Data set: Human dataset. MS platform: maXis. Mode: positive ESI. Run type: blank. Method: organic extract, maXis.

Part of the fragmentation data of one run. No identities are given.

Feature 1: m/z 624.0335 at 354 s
622.0287 100
540.0046 13
477.9888 5
558.0158 4
475.9930 4
393.9685 4
624.0322 3
413.9765 3
415.9702 3
455.9857 3

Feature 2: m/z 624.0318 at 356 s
622.0291 100
540.0054 15
477.9882 6
558.0151 5
393.9694 4
415.9701 3
475.9918 3
413.9745 3
455.9864 3
624.0303 2
541.0060 2
331.9526 2

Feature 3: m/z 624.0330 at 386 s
622.0286 100
540.0038 17
477.9880 7
475.9923 5
558.0137 5
393.9693 4
455.9857 4
624.0314 3
413.9731 3

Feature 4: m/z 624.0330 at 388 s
622.0286 100
540.0046 15
477.9884 7
558.0142 6
393.9691 4
475.9913 4
624.0321 4
455.9851 3
415.9718 3
331.9532 3
413.9748 3
541.0070 2
289.9430 2

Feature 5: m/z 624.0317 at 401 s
622.0281 100
540.0050 17
477.9875 6
558.0157 5
393.9686 5
475.9917 4
455.9860 4
413.9748 3
415.9691 3
351.9594 3
624.0320 3
331.9526 2
541.0051 2
289.9427 2

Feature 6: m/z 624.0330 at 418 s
622.0290 100
540.0051 13
477.9888 7
558.0157 5
475.9936 4
393.9708 3
455.9851 3
624.0344 2
331.9549 2
541.0087 2

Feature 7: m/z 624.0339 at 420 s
622.0287 100
540.0042 15
477.9889 6
558.0159 6
475.9902 5
393.9677 4
624.0328 4
455.9871 3
413.9764 3
415.9698 3
331.9531 2
541.0048 2
289.9425 2

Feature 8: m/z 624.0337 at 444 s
622.0291 100
540.0041 15
477.9878 6
558.0152 4
475.9924 3
393.9692 3
455.9861 3
624.0318 3
415.9718 2
331.9528 2
413.9757 2

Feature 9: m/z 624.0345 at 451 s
622.0289 100
540.0062 12
477.9883 6
558.0165 4
475.9930 3
393.9702 3
415.9724 3
455.9845 2
624.0341 2
413.9731 2
541.0082 2

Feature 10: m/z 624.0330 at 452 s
622.0297 100
540.0056 15
477.9899 6
558.0157 5
475.9920 4
393.9701 4
624.0327 3
413.9753 3
455.9866 3
415.9742 3
541.0095 3
331.9522 2

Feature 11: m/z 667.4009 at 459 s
622.0245 100
667.3948 24
623.0267 17
589.6818 14
478.0132 13
496.2725 13
255.1068 12
475.9857 12
481.3960 12
240.8962 12
413.1684 11
662.2012 11
321.2372 11
334.8129 11

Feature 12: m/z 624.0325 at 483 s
622.0291 100
540.0046 14
477.9869 7
558.0161 6
455.9861 5
393.9683 4
475.9923 4
541.0089 4
624.0312 3
331.9527 3
413.9756 3
415.9723 2

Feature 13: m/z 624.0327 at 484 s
622.0291 100
540.0054 18
477.9870 7
558.0153 6
455.9865 5
393.9690 4
475.9918 4
415.9707 3
624.0322 3
413.9758 3
541.0064 3
331.9515 2
351.9595 2

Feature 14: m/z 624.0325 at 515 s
622.0288 100
540.0038 14
558.0162 7
477.9882 6
475.9930 4
413.9777 3
455.9852 3
393.9700 3
289.9435 2
624.0342 2
331.9541 2
541.0104 2
415.9725 2

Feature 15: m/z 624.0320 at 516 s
622.0286 100
540.0046 15
558.0150 6
477.9880 5
475.9920 4
393.9708 4
624.0322 4
455.9859 3
413.9768 3
351.9561 2
415.9716 2

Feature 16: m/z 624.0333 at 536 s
622.0296 100
540.0054 12
477.9876 7
558.0172 5
393.9691 3
624.0319 3
455.9869 3
475.9908 3
415.9684 2
413.9749 2

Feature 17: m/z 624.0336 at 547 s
622.0292 100
540.0048 15
477.9878 8
558.0142 5
393.9683 4
475.9916 3
624.0350 3
413.9769 3
455.9877 3
541.0081 2
415.9714 2

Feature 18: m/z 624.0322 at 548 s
622.0289 100
540.0055 17
477.9889 6
558.0142 5
475.9941 4
393.9703 4
455.9868 4
415.9718 3
624.0320 3
413.9745 3
331.9529 2

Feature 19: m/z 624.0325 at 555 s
622.0284 100
540.0046 13
477.9885 6
455.9858 5
558.0143 4
624.0310 4
415.9700 3
475.9932 3
393.9709 3
413.9756 3
541.0057 2
331.9496 2

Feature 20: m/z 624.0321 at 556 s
622.0287 100
540.0045 13
477.9884 5
558.0173 4
455.9866 3
415.9699 3
475.9930 3
393.9699 3
331.9518 2
624.0314 2

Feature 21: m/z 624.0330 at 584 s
622.0284 100
540.0058 14
477.9872 7
558.0173 5
393.9695 5
455.9862 3
475.9927 3
624.0335 3
331.9536 2
413.9771 2
351.9586 2

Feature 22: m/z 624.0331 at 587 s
622.0287 100
540.0044 15
477.9886 6
475.9917 4
558.0173 4
455.9854 3
393.9705 3
624.0338 3
351.9575 2
413.9749 2
541.0099 2

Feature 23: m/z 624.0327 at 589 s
622.0292 100
540.0048 14
477.9885 6
558.0140 5
393.9687 4
475.9947 4
624.0339 4
455.9852 3
541.0070 3
415.9684 2
331.9530 2

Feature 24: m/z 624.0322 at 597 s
622.0286 100
540.0054 16
477.9889 6
558.0157 5
475.9924 4
455.9854 3
624.0354 3
413.9753 3
393.9711 3
351.9604 3
541.0074 2
415.9710 2

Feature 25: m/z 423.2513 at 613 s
158.9945 100
184.9853 92
189.0033 89
185.0107 88
199.0003 81
341.1966 77
173.0107 77
167.0361 72
359.2074 68
174.9912 66
187.0244 57
170.9929 56
213.0398 55
155.0363 48

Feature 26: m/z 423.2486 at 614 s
184.9836 100
189.0052 80
170.9938 66
173.0092 64
185.0085 58
190.9995 52
172.9918 51
199.0262 51
198.9984 47
174.9870 44
115.9618 43
116.9733 43
341.1977 41
158.9935 38

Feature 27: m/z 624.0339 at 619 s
622.0287 100
540.0048 13
477.9889 6
558.0142 6
413.9753 4
624.0334 3
331.9518 3
393.9710 3
475.9905 3
455.9859 2
541.0073 2
351.9579 2

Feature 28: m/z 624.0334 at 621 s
622.0284 100
540.0042 14
477.9885 7
558.0156 5
455.9854 4
475.9909 4
393.9685 4
624.0314 3
413.9758 3
415.9743 3
331.9534 3
351.9594 2

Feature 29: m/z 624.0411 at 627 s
622.0358 100
540.0115 16
477.9943 6
558.0205 5
475.9979 3
393.9742 3
455.9903 3
624.0397 3
415.9753 3
331.9559 3
413.9810 3
541.0146 3

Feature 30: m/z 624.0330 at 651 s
622.0287 100
540.0054 14
558.0162 6
477.9879 6
455.9875 4
393.9706 4
413.9754 3
475.9918 3
415.9712 3
331.9521 3
541.0059 3
624.0308 3

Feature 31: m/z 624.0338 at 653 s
622.0289 100
540.0047 15
477.9891 6
558.0140 5
393.9681 5
475.9932 4
455.9846 3
413.9761 3
415.9716 3
541.0076 3
624.0363 2
351.9597 2

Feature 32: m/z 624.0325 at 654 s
622.0287 100
540.0045 17
477.9881 6
558.0151 4
475.9910 4
393.9712 3
624.0324 3
455.9857 3
331.9539 2
415.9714 2
351.9604 2
413.9759 2

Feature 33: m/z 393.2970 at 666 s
393.2970 100
149.0240 73
134.0965 72
158.9965 65
185.0089 61
169.0488 56
189.0063 55
174.9891 49
170.9937 48
157.9855 43
150.0231 40
191.0188 40
139.0299 40
179.1456 35

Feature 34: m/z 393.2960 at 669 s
149.0220 100
134.0953 10
150.0256 9
189.0021 8
167.0311 6
158.9956 6
170.9910 6
184.9855 4
221.1057 4
164.9988 4
199.0251 4
121.0260 4
94.0493 4
191.1809 4

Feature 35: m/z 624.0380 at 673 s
622.0330 100
540.0081 15
477.9911 6
393.9720 5
558.0190 4
475.9926 3
455.9893 3
624.0377 3
541.0123 2
413.9776 2
415.9745 2

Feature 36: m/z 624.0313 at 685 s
622.0290 100
540.0056 16
477.9882 7
475.9932 6
558.0151 5
393.9691 5
455.9863 4
413.9755 4
624.0314 4
415.9727 3
351.9605 2
457.9807 2

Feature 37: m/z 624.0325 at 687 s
622.0291 100
540.0052 13
477.9881 7
558.0157 6
475.9922 5
393.9707 4
624.0294 4
455.9856 3
413.9752 3
415.9720 2
331.9518 2
541.0090 2

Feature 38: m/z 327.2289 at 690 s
327.2288 100
215.8880 31
115.9639 27
220.8734 27
222.8627 25
217.8819 23
107.0879 19
213.8768 18
109.1071 17
244.1838 15
173.9138 15
244.8871 15
325.2097 15
149.1285 14

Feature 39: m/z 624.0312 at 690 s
622.0284 100
540.0046 13
558.0162 6
477.9890 5
475.9917 5
393.9701 4
455.9876 3
415.9710 3
624.0371 3
413.9748 3
541.0080 3
331.9522 2

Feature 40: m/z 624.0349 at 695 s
622.0293 100
540.0045 18
477.9893 8
558.0176 6
475.9923 5
393.9688 4
624.0321 4
455.9875 3
413.9779 3
541.0062 3
331.9544 3
415.9709 2
351.9597 2
457.9795 2

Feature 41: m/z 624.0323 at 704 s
622.0294 100
540.0047 14
477.9890 7
558.0168 5
393.9694 5
475.9917 4
541.0051 3
331.9541 3
455.9845 2
624.0306 2

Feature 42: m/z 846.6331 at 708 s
661.6201 100
184.0750 79
662.6237 41
397.3752 28
247.2501 24
201.0513 16
660.6106 16
109.1002 14
661.3613 14
212.1940 13
361.4349 13
523.7914 13
564.4260 13
353.2808 12

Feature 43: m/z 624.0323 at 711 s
622.0288 100
540.0057 17
477.9876 5
558.0163 5
393.9693 5
475.9919 4
624.0329 4
413.9750 3
455.9882 3
331.9527 2
415.9699 2

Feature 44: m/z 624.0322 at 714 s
622.0282 100
540.0037 15
477.9868 6
393.9704 5
475.9924 4
558.0158 4
624.0308 3
455.9863 3
331.9537 3
415.9709 3
413.9747 2

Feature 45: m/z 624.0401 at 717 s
622.0377 100
540.0117 12
477.9947 6
558.0246 5
393.9715 5
455.9928 4
475.9986 4
415.9768 3
413.9793 3
624.0409 3
351.9613 3
331.9577 2
541.0140 2
289.9451 2

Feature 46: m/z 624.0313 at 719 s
622.0297 100
540.0055 16
477.9886 5
558.0146 5
393.9706 4
415.9726 4
455.9872 3
475.9920 3
541.0075 3
624.0297 3
331.9536 3
413.9749 2
289.9411 2

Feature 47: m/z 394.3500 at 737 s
394.3503 100
134.0980 42
323.2633 19
170.9964 12
106.0693 11
149.0237 11
187.0146 10
322.2549 10
164.0843 9
187.0313 9
379.2291 9
126.9672 9
156.9997 9
164.0258 9

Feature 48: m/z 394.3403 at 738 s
394.3414 100
134.0924 11
135.0967 4
323.2552 3
322.2494 2
324.2551 1
251.1032 1
281.2102 1
341.2444 1
158.9920 1
174.9881 1
325.2609 1
273.9885 1
121.1021 1

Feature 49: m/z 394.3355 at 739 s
394.3351 100
134.0915 18
322.2441 4
323.2508 4
135.0951 1
324.2513 1
133.0831 1
173.0008 1
282.2090 1
148.1093 1
174.9861 1
106.0600 1
188.9983 1
156.9736 1

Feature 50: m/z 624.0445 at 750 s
622.0392 100
540.0138 17
477.9975 7
558.0246 5
455.9922 4
476.0015 3
393.9767 3
624.0450 3
331.9572 2
413.9841 2

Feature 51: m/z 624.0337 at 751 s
622.0299 100
540.0065 14
477.9889 7
558.0151 4
475.9941 4
393.9711 4
624.0344 3
413.9749 3
455.9886 3
289.9411 2
541.0085 2

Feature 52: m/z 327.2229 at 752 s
327.2216 100
215.8842 22
256.2538 21
235.8946 20
325.2127 20
153.0725 19
229.1943 17
212.0868 15
270.2662 14
149.1531 14
161.1269 14
240.8804 14
253.9330 14
245.8830 13

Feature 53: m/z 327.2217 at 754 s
327.2236 100
325.2035 19
233.8948 19
271.1028 12
243.8836 12
172.0808 11
257.9392 11
270.8705 11
320.0218 10
185.1222 10
165.1086 10
190.0937 9
303.2776 9
145.9654 9

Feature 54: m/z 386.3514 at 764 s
386.3499 100
246.1859 10
233.2089 9
112.0849 9
135.1181 8
258.1935 8
97.1031 7
206.2083 7
322.3267 7
121.1047 7
100.0755 7
149.0817 6
188.0058 6
220.0993 6

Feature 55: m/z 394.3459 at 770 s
394.3487 100
134.0968 25
248.0149 15
217.0354 14
205.9842 13
151.1145 12
199.0032 12
203.1043 12
354.1682 12
313.1044 12
303.2362 11
160.9688 11
349.2317 10
173.0143 10

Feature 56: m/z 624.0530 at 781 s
622.0475 100
540.0197 14
558.0302 5
393.9814 5
478.0042 5
455.9987 4
476.0067 4
413.9898 3
415.9834 3
624.0515 3
351.9705 2
541.0240 2

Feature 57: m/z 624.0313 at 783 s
622.0287 100
540.0055 12
477.9887 7
558.0139 6
393.9697 4
475.9926 4
455.9869 3
624.0325 3
413.9758 3
415.9708 2
541.0092 2

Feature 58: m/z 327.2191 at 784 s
327.2189 100
325.2013 21
233.8976 17
165.1090 12
98.9575 12
95.0809 12
261.8876 10
136.1117 10
245.8740 10
149.0224 10
231.1634 10
124.0847 10
210.0908 10
230.8855 9

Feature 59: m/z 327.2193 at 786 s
327.2191 100
235.8868 19
165.1102 18
161.1271 13
116.9668 12
166.0875 12
192.8651 12
179.8544 11
325.2008 11
98.9614 11
222.8765 11
185.0767 10
246.8961 10
97.0623 10

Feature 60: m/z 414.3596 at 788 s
414.3606 100
271.1714 13
289.9506 12
388.2741 12
399.3458 11
271.2664 11
198.8391 10
275.1137 10
317.7885 10
177.0845 9
60.0359 9
246.1781 9
258.1787 9
347.1429 9

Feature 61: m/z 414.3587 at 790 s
414.3583 100
399.3378 10
175.0743 8
400.3394 8
412.3021 8
246.1714 7
370.2354 7
189.1056 7
145.0522 6
302.1319 6
140.0635 5
305.0759 5
411.4644 5
384.2846 5

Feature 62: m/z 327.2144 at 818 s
327.2143 100
158.9605 16
165.1056 16
325.2043 12
233.8918 12
220.8642 12
213.0170 11
186.2112 11
200.1336 11
261.8862 10
283.1902 9
151.1389 9
279.0508 9
184.1959 8

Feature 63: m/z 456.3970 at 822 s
456.3978 100
244.1489 14
158.9599 13
346.2097 12
184.8851 12
121.0593 11
289.1691 11
315.1361 11
327.2188 10
257.1832 10
373.2132 10
261.1062 10
337.1527 10
344.2117 10

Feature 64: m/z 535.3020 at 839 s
535.3003 100
318.7773 17
332.2106 10
287.8858 10
325.1546 10
134.9989 9
363.7654 9
488.3395 9
158.9673 9
533.2518 9
151.0290 8
170.0408 8
180.1719 8
323.1933 8

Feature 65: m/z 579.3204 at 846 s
579.3223 100
327.2122 13
175.0326 11
141.0775 10
281.3195 9
219.0320 9
343.2010 9
373.2137 9
323.1391 8
351.8721 8
411.1971 8
487.2674 8
170.0482 8
375.1232 8

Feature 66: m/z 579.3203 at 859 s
579.3275 100
559.3556 11
273.1334 11
301.1219 11
372.1516 11
343.2118 10
398.2277 10
576.3125 10
328.2213 9
389.2114 9
353.8009 9
263.8445 9
330.9669 9
443.1488 9

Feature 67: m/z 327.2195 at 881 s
327.2198 100
186.2155 27
325.2032 24
158.9614 18
192.8619 18
233.8896 17
202.8514 15
215.8790 14
168.9567 11
116.9521 9
159.9590 9
224.8520 9
285.2156 9
190.0455 9

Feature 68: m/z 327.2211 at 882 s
327.2193 100
228.8886 11
215.8818 10
238.8835 10
174.8628 9
325.2065 8
230.8628 8
147.8100 8
158.9609 7
161.0549 7
116.9653 7
172.9832 7
231.8574 7
325.0785 7

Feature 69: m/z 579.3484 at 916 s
579.3498 100
373.2328 25
544.8328 18
170.9747 17
307.1205 17
226.9493 16
126.0289 15
577.3364 15
231.0916 14
255.0499 13
378.2342 13
351.2129 13
443.2956 12
447.0535 12

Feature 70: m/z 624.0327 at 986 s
622.0284 100
540.0047 12
477.9887 5
393.9692 4
558.0157 4
475.9937 3
455.9861 3
413.9769 2
624.0295 2
289.9400 2
415.9714 2

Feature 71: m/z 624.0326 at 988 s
622.0292 100
540.0059 16
477.9875 7
393.9718 5
558.0154 4
624.0327 4
455.9851 4
415.9715 3
475.9910 3
541.0065 3
413.9762 2

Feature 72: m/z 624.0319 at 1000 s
622.0286 100
540.0042 13
477.9882 5
393.9695 4
558.0148 4
475.9922 3
624.0321 3
455.9862 3

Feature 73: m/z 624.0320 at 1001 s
622.0290 100
540.0050 13
558.0148 5
477.9875 5
475.9912 3
393.9689 3
455.9850 3
624.0333 3
413.9754 2

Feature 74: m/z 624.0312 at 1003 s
622.0287 100
540.0042 12
477.9878 5
558.0157 4
475.9925 4
393.9695 3
624.0317 3
455.9850 3
331.9525 2
